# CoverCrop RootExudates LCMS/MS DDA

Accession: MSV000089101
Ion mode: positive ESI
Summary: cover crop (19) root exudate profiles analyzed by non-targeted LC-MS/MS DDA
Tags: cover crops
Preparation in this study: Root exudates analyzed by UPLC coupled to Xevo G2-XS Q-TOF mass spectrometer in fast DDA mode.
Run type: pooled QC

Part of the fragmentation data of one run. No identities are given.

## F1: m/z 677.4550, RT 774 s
636.4219;28.57
636.2245;49.21
605.5167;31.73
596.9772;30.15
543.4363;30.15
537.4778;42.85
491.3287;28.57
475.0373;47.63
440.2557;36.51
421.9460;93.68
415.1664;34.91
369.2264;30.15
351.2395;100.00
306.2229;34.91
305.1369;28.57
269.9575;30.15
245.0841;31.73
237.1643;38.09
177.0124;28.57

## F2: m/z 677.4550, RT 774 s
677.4598;100.00
636.9562;4.86
594.2094;3.98
583.3270;5.53
563.5054;3.98
523.1932;4.42
508.1251;4.42
505.3564;4.64
411.2027;4.86
395.1107;7.96
369.7316;5.31
367.0343;5.53
344.1844;13.49
305.0559;4.20
219.0716;5.08
193.1195;5.08

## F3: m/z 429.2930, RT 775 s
402.3669;56.52
389.1490;47.83
329.2636;41.30
319.1736;43.48
317.2101;41.30
317.1312;45.65
314.8930;41.30
301.9855;100.00
301.1034;45.65
279.0576;39.13
273.1131;41.30
261.1445;60.87
135.1166;43.48
104.9963;43.48
89.0579;47.83

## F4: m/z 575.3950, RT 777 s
575.3970;100.00
523.4481;6.61
509.0539;6.96
355.0527;6.96
352.2103;8.35
259.0818;8.35
239.9606;6.61
235.0576;6.61
188.9288;6.61

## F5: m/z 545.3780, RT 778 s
518.3027;38.80
505.0069;55.12
465.0859;36.74
454.2862;36.74
429.3448;100.00
363.1597;40.82
301.1985;77.59
255.1085;42.85
249.1669;75.53
233.0429;36.74
229.1556;49.00
87.0463;40.82
85.0307;65.33

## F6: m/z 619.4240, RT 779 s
619.4332;100.00
566.5472;4.68
561.4061;3.85
519.2067;4.18
467.2742;4.01
410.8392;6.52
363.1859;4.18
349.1649;3.68
315.1955;3.85
138.9068;3.01

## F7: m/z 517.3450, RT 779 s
499.3228;100.00
486.7242;45.26
441.1953;47.62
349.0818;52.38
311.1725;47.62
306.2626;42.88
295.1753;52.38
261.0605;59.57
258.9714;45.26
246.9860;42.88
146.9981;42.88
89.0009;73.85

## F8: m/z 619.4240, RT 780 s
619.4324;100.00
608.9514;3.26
578.2260;4.23
576.5005;3.09
565.7742;2.93
489.3675;4.07
468.3847;4.07
416.7182;11.23
399.0906;3.42
389.2095;3.42
331.2828;3.26
231.0638;6.19
131.0679;2.93

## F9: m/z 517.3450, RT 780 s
471.3264;44.00
462.2252;36.00
456.4168;36.00
432.2020;36.00
382.7811;65.99
363.1955;36.00
336.8910;100.00
252.1229;45.99
161.0160;37.99
107.9662;59.99

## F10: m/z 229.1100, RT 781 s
201.0475;5.06
186.1288;7.31
185.1121;7.31
173.1122;8.99
172.0932;15.92
172.0866;7.44
159.0790;5.06
148.0864;100.00
124.0928;9.27
107.0647;5.06
99.0445;6.18
97.0991;5.90
66.0369;7.03

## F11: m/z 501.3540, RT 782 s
392.9764;19.88
305.0868;14.32
295.1844;100.00
295.1718;34.46
289.1752;17.51
277.1537;14.32
231.1016;19.08
204.0467;14.32
193.9934;20.68
133.0625;28.64

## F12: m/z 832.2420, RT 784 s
832.2455;12.07
814.6406;5.39
797.6415;4.71
792.9868;7.18
749.9576;5.61
745.5330;4.26
705.8842;4.04
664.3199;7.63
663.4023;4.71
640.7546;4.04
578.1190;8.98
577.5080;12.34
523.1486;4.71
503.1065;8.98
488.4395;4.04
430.0998;5.39
429.0874;8.20
429.0727;4.94
415.0402;12.57
356.0719;19.48
356.0583;3.53
355.0861;44.97
355.0677;100.00
341.0161;4.49
313.1095;4.26
282.0591;13.33
282.0457;8.75
281.0598;21.12
221.0879;26.93
221.0780;7.69
207.0282;8.30
189.7724;5.39
148.0733;5.39

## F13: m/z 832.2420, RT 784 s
832.2498;34.30
815.5634;4.39
814.3232;4.64
605.4157;8.29
577.4395;7.07
505.1232;5.85
503.1203;4.39
489.0547;4.39
431.1061;5.85
429.0869;5.12
400.9892;5.12
371.0995;5.36
356.0701;21.95
355.0711;100.00
281.0515;10.24
281.0413;4.98
265.2583;4.64
221.0896;5.24
221.0816;4.03
189.0516;4.39
147.0634;10.73

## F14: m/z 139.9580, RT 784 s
124.0766;5.19
103.0559;5.74
100.0811;34.64
100.0752;100.00
98.9852;13.11
82.0642;6.29
80.9751;11.20
80.9679;6.01
58.0320;10.93

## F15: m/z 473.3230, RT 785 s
456.1436;100.00
446.2278;68.93
389.2102;68.93
388.9804;79.27
302.0784;89.60
256.0718;75.84
171.1035;68.93

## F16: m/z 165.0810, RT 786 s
150.0216;5.17
124.0901;100.00
123.0749;11.78
107.0569;6.03
106.0629;7.76
83.0622;11.21
66.0329;6.61

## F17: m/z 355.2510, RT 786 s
355.2480;51.06
315.1387;85.11
306.3264;46.81
271.9613;40.42
235.1287;44.67
233.1028;42.56
229.1488;38.28
221.1549;38.28
209.1482;97.83
188.0247;100.00
171.1369;42.56
166.8909;78.72
105.0713;55.31
103.0663;38.28
95.0845;42.56

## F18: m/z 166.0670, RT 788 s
149.1208;4.49
135.0940;10.97
134.0817;4.99
126.0572;6.23
125.0929;17.46
124.0853;100.00
123.0768;5.49
109.0750;4.99
108.0598;5.49
107.0619;4.49
97.0705;4.99
94.0698;5.99
84.0405;4.99
83.0553;8.23
77.0416;4.49

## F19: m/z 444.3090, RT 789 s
387.2005;69.24
364.3011;73.09
262.1340;100.00
259.0910;80.73
246.0736;69.24
228.9115;69.24
98.9425;73.09

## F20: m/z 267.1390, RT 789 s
232.8492;3.78
191.0650;5.04
183.1046;9.67
180.9957;6.73
166.1587;5.47
151.0412;5.04
127.0863;6.30
123.1208;9.04
98.9891;26.81
98.9829;100.00
81.0712;3.78
80.9771;14.29

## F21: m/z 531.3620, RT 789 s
484.2973;74.19
419.7535;87.10
388.1754;58.05
345.1635;100.00
325.2220;61.29
325.1027;58.05
293.1880;61.29
293.1687;90.33
259.1277;96.76
205.0429;83.86
178.0970;64.52
169.0210;67.76

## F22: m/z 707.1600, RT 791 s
707.1667;100.00
667.4293;3.08
664.4785;4.20
662.3959;2.52
661.3449;2.94
617.4384;3.64
608.1228;10.22
607.3986;9.94
607.3698;2.66
595.4567;2.52
490.2148;4.90
449.2816;5.46
442.2997;5.04
441.2821;2.94
394.2061;2.66
289.1556;2.66
284.0538;2.52
265.1855;3.92
258.8961;4.76
248.9856;2.94
115.9629;2.52

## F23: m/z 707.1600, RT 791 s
707.1652;100.00
697.6914;1.28
663.4641;7.17
624.9858;1.47
616.4158;1.28
607.3939;1.60
542.0576;1.73
522.8703;2.69
442.9588;1.28
433.0869;1.15
358.0554;1.54
277.1480;1.22
245.0327;1.15

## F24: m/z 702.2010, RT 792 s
647.4472;4.14
505.4030;2.10
446.1196;4.81
445.1230;14.84
430.0895;19.68
429.1003;36.74
429.0829;43.04
372.1184;3.50
372.1005;17.16
371.1114;29.64
371.0985;72.75
370.3051;3.46
356.0743;38.43
355.0795;46.73
355.0671;100.00
355.0463;6.60
342.0249;2.58
341.0170;39.16
298.0938;2.44
297.0961;2.97
297.0839;6.46
282.0540;8.40
281.0517;37.28
267.0182;2.24
266.9994;6.71
223.0647;32.30
221.0831;5.40
207.0415;3.64
149.0472;4.23

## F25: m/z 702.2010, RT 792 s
446.1368;4.87
446.1192;4.61
445.1209;15.72
430.0881;17.10
429.0881;49.98
415.0484;2.57
372.1073;6.37
372.0924;6.42
371.0991;56.30
356.0720;20.12
355.0684;100.00
342.0141;6.49
341.0183;21.67
297.0832;8.87
282.0538;2.39
281.0532;19.97
267.0006;3.74
223.0638;20.01

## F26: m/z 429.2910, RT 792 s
383.9869;100.00
326.9694;39.13
303.0757;30.43
261.1208;28.98
214.0620;28.98
205.0024;28.98
203.0642;28.98
157.9978;36.21
81.0319;26.09

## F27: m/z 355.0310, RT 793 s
340.0412;26.87
337.1248;29.85
315.0926;28.37
291.0438;29.85
268.0009;41.81
267.0117;31.35
267.0004;31.35
266.9905;28.37
255.8791;28.37
247.2097;46.29
243.0616;26.87
237.0687;29.85
228.0571;41.81
205.0396;56.74
193.1079;86.58
191.0994;26.87
167.0735;38.81
164.8750;26.87
148.9546;29.85
116.0518;31.35
115.0563;31.35
73.0504;100.00
73.0428;28.37

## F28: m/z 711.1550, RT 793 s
711.1629;100.00
698.5422;0.82
676.4459;0.84
670.9482;0.98
620.5367;0.52
460.9593;0.75
455.2561;0.68
453.3599;1.34
205.0607;0.82
105.0360;0.56

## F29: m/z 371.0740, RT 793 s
356.0172;5.59
355.0687;4.58
330.9635;5.59
329.1443;5.59
312.1759;4.83
310.1418;6.35
293.1997;4.58
281.0627;7.37
281.0468;17.04
268.0128;9.66
267.9965;5.34
267.0100;39.84
266.9973;100.00
265.0126;5.59
199.0286;5.34
173.0855;8.14
166.0571;6.61
143.0322;5.34
107.0883;9.16
102.0917;5.34
96.0863;4.58
83.0854;4.58
74.0484;8.39
73.0473;11.12
73.0431;5.99

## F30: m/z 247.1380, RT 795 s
207.0453;11.75
201.0508;11.47
190.9925;12.02
149.0874;6.29
148.0865;11.47
138.0940;6.01
125.0893;5.47
124.0892;100.00
110.0951;5.47
81.0687;6.56

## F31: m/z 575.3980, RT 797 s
535.2088;85.71
472.4295;92.86
389.1837;64.29
375.9223;89.29
289.2116;100.00
167.1059;75.00
57.0701;71.43

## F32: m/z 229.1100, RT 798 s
215.1614;5.24
213.1327;5.24
189.1143;5.50
186.1255;5.24
151.9939;6.54
148.0864;100.00
140.0745;14.92
116.0511;4.71
107.0501;6.54
101.9639;21.20
100.9530;5.76
95.0885;7.86
91.0474;4.97

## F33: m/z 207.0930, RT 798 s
165.1145;11.44
149.0905;6.91
148.0894;100.00
147.0981;3.12
125.0893;3.29
124.0880;15.78
119.0442;3.29
115.0544;3.29
107.0602;3.29
94.0717;5.92
92.0549;3.45
91.0517;3.29
84.0421;5.76
83.0654;20.18
83.0574;16.77
78.0665;7.73

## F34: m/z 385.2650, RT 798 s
350.1656;66.68
317.2062;63.34
265.7295;83.36
238.1405;60.03
235.0255;66.68
223.1817;60.03
223.1191;80.02
187.1423;100.00
160.9951;63.34
150.0683;66.68
131.0265;70.03
125.1004;60.03

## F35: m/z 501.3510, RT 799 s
473.2296;18.22
427.2557;17.49
385.2314;15.30
363.2485;15.30
331.9189;14.57
295.1872;29.72
295.1723;100.00
277.1608;44.45
259.1171;16.76
243.0661;26.24
233.1521;18.95
232.0984;13.12
208.0288;13.12
167.0518;16.03
135.0901;16.03
113.0374;15.30
93.0719;15.30

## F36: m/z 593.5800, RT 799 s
575.6012;4.68
554.2129;6.40
519.4349;4.68
469.1937;5.17
442.8112;5.91
371.1636;4.92
357.0660;4.92
355.0764;7.14
338.3306;4.43
328.3375;13.45
327.3479;22.64
327.3330;22.14
327.1629;10.09
323.0383;6.15
312.9276;15.01
312.0449;4.92
311.3183;10.83
310.3130;100.00
309.3393;30.54
309.3295;32.15
309.3116;4.92
282.2956;4.43

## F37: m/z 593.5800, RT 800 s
576.3587;5.58
575.6046;4.57
575.4802;4.57
445.2623;4.82
442.0028;4.57
361.1238;5.33
328.3487;14.40
328.3372;14.54
327.3405;100.00
327.3193;14.76
311.3196;5.58
311.2932;4.57
310.3513;7.11
310.3123;69.43
309.3331;14.66
309.3197;12.18
301.1342;5.33
234.8892;4.57

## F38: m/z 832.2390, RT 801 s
832.2397;7.71
753.4730;4.28
750.1562;3.85
709.0074;3.85
592.8965;3.85
578.1287;4.50
578.0976;4.28
573.5074;4.50
549.4861;4.71
539.5485;4.28
519.1563;4.71
503.1116;5.14
503.0895;3.85
429.0776;5.14
398.2326;4.93
371.1048;7.50
369.1294;7.28
356.0696;55.22
355.1225;3.85
355.0718;100.00
353.1397;4.50
295.1163;6.00
295.0981;4.50
295.0863;4.07
282.0469;4.07
281.0621;8.45
281.0478;24.34
281.0389;7.78
221.0816;20.98
207.0483;3.85
189.0906;7.07

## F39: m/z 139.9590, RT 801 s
100.0771;100.00
98.9822;12.84
98.0554;7.65
80.9728;44.65
69.0362;7.34
69.0288;5.81
62.9632;5.51

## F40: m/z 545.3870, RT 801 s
430.3353;89.68
422.0285;72.42
321.2285;62.06
320.9607;100.00
317.3119;89.68
294.2301;68.97
283.2439;65.52
267.1264;72.42
229.0905;68.97
